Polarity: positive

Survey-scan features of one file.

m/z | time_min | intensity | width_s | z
145.050 | 3.83 | 3.8e1 | 3 | -
487.059 | 3.84 | 1.2e2 | 3 | -
599.158 | 3.84 | 6.0e1 | 3 | 2
415.087 | 3.84 | 5.8e1 | 2 | -
432.185 | 3.84 | 5.3e1 | 3 | -
349.075 | 3.84 | 3.9e1 | 3 | -
668.115 | 3.84 | 3.3e1 | 3 | -
410.109 | 3.84 | 3.2e1 | 3 | -
1058.234 | 3.84 | 2.7e1 | 2 | -
921.127 | 3.86 | 5.9e1 | 2 | -
479.082 | 3.87 | 6.2e1 | 2 | -
878.205 | 3.87 | 5.6e1 | 3 | -
403.124 | 3.87 | 4.7e1 | 5 | -
385.113 | 3.87 | 3.2e1 | 6 | -
452.033 | 3.88 | 1.1e2 | 4 | -
423.080 | 3.88 | 9.7e1 | 4 | -
382.100 | 3.88 | 6.3e1 | 3 | -
269.060 | 3.88 | 4.9e1 | 2 | -
403.114 | 3.88 | 4.7e1 | 4 | -
431.121 | 3.88 | 4.6e1 | 4 | -
381.110 | 3.88 | 4.3e1 | 3 | -
783.245 | 3.89 | 3.0e1 | 3 | -
102.016 | 3.93 | 4.6e1 | 30 | -
432.186 | 3.97 | 9.1e1 | 2 | -
741.230 | 3.97 | 7.2e1 | 4 | -
442.059 | 3.97 | 6.1e1 | 3 | -
386.121 | 3.98 | 1.1e2 | 3 | 1
224.070 | 3.98 | 1.0e2 | 4 | -
790.282 | 3.98 | 7.3e1 | 4 | -
1196.266 | 3.98 | 6.6e1 | 3 | -
796.236 | 3.98 | 5.1e1 | 3 | -
812.174 | 3.98 | 4.9e1 | 3 | -
320.021 | 3.98 | 3.9e1 | 3 | -
1198.262 | 3.98 | 3.5e1 | 2 | -
174.968 | 3.98 | 3.4e1 | 6 | -
410.111 | 3.98 | 2.8e1 | 3 | -
810.138 | 3.98 | 9.8e1 | 4 | -
595.168 | 3.98 | 8.0e1 | 3 | -
338.009 | 3.98 | 3.7e1 | 4 | -
333.045 | 3.98 | 2.9e1 | 4 | -
843.325 | 4.01 | 3.0e1 | 3 | -
440.115 | 4.02 | 7.7e1 | 3 | -
189.129 | 4.02 | 4.8e1 | 3 | -
149.097 | 4.02 | 3.6e1 | 3 | -
1257.363 | 4.02 | 3.5e1 | 4 | -
209.048 | 4.02 | 3.4e1 | 4 | -
191.034 | 4.03 | 6.7e1 | 2 | -
373.129 | 4.03 | 3.8e1 | 2 | -
355.116 | 4.03 | 3.8e1 | 4 | -
130.009 | 4.05 | 5.7e1 | 34 | -
379.097 | 4.06 | 7.4e1 | 3 | -
141.960 | 4.11 | 7.9e1 | 84 | -
102.014 | 4.11 | 4.4e1 | 9 | -
158.004 | 4.12 | 1.1e2 | 58 | -
354.124 | 4.15 | 5.9e1 | 4 | -
191.038 | 4.15 | 3.5e1 | 4 | -
1346.365 | 4.16 | 5.6e1 | 5 | -
698.635 | 4.16 | 3.2e1 | 4 | -
476.313 | 4.21 | 4.7e1 | 2 | -
154.992 | 4.23 | 3.7e1 | 14 | -
118.068 | 4.27 | 3.5e1 | 3 | -
377.033 | 4.27 | 1.0e2 | 4 | -
340.161 | 4.27 | 1.0e2 | 3 | -
417.079 | 4.27 | 6.0e1 | 4 | -
127.041 | 4.27 | 5.9e1 | 4 | -
669.204 | 4.27 | 5.7e1 | 2 | -
699.178 | 4.27 | 4.1e1 | 3 | -
700.141 | 4.27 | 3.7e1 | 4 | -
144.046 | 4.27 | 3.6e1 | 4 | -
231.052 | 4.28 | 6.6e1 | 4 | -
449.110 | 4.30 | 4.8e1 | 4 | -
235.623 | 4.34 | 1.2e2 | 3 | -
742.230 | 4.36 | 3.2e1 | 3 | -
443.299 | 4.40 | 8.6e1 | 3 | 1
130.006 | 4.44 | 5.2e1 | 3 | -
102.014 | 4.44 | 2.9e1 | 5 | -
205.043 | 4.45 | 8.3e1 | 3 | -
479.083 | 4.45 | 4.8e1 | 3 | -
558.194 | 4.45 | 4.5e1 | 3 | -
536.991 | 4.45 | 3.0e1 | 4 | -
431.114 | 4.45 | 2.8e1 | 3 | -
452.033 | 4.46 | 7.4e1 | 4 | -
536.001 | 4.46 | 6.0e1 | 3 | -
177.049 | 4.46 | 5.1e1 | 4 | -
534.992 | 4.46 | 5.0e1 | 4 | -
422.023 | 4.46 | 3.8e1 | 3 | -
207.062 | 4.46 | 3.5e1 | 3 | -
145.056 | 4.46 | 3.1e1 | 4 | -
321.108 | 4.47 | 9.6e1 | 3 | -
165.130 | 4.55 | 7.2e1 | 3 | -
441.121 | 4.55 | 6.7e1 | 4 | -
189.129 | 4.55 | 5.0e1 | 3 | -
827.314 | 4.55 | 3.5e1 | 2 | -
123.082 | 4.55 | 2.7e1 | 3 | -
321.110 | 4.56 | 9.3e1 | 3 | -
159.968 | 4.58 | 3.0e1 | 14 | -
143.042 | 4.59 | 2.8e1 | 12 | -
632.091 | 4.60 | 8.9e1 | 4 | -
601.163 | 4.60 | 3.4e1 | 4 | -
130.009 | 4.61 | 6.2e1 | 19 | -
